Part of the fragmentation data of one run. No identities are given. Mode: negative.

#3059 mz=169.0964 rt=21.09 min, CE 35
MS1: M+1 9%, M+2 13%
169.0964	100
159.1300	6
125.0953	20
123.9601	6
94.9907	8

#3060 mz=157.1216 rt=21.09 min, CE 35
157.1215	62
113.0589	5
90.9696	100
74.9919	8

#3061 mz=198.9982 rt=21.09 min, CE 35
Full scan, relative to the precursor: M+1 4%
154.9581	14
146.9856	15
128.9950	100
78.9572	7
68.9940	26
58.9923	19

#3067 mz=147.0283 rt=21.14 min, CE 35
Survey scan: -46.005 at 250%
147.0275	100
112.0075	71
110.9855	82
85.0276	92
68.0700	64

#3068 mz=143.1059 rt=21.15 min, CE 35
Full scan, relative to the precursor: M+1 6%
143.1059	100
99.9241	13
99.0433	7
83.0485	3
80.9770	2
78.9982	5
76.9897	19
74.9916	2
60.0927	2
52.9042	2

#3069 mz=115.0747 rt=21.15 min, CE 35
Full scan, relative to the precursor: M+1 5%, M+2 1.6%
115.0746	100
104.9903	5
98.0231	5
74.9921	9
71.0487	15
71.0122	70
68.9942	13
59.0124	6

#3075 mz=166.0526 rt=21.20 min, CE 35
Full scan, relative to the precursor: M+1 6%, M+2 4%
166.0524	100
140.9762	2
122.9657	4
80.9633	3
79.9556	37
68.9941	9

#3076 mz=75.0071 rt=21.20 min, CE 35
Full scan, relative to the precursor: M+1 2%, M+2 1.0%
75.0071	100
72.9914	7
55.9697	2
51.4716	2

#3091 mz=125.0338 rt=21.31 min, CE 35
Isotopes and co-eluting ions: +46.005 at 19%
125.0344	100
115.0937	44
105.8535	44
94.8800	42

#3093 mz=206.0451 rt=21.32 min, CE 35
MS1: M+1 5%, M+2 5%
188.9379	7
166.0525	100
79.9554	8
74.9921	7
56.9941	5

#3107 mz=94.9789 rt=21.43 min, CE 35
94.9789	79
76.9683	100

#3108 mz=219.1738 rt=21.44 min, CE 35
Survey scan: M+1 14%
219.2658	1
219.2190	1
219.1739	100
219.1395	1
219.0942	1

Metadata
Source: Mus musculus
Instrument: Thermo Q Exactive Orbitrap
Time: embryonic day 18
Treatment: 13C-glucose infusion of dam for 3 hours
Genotype: wild type dam
Health: normal pregnancy (euglycemic)
Material: fetal brain
This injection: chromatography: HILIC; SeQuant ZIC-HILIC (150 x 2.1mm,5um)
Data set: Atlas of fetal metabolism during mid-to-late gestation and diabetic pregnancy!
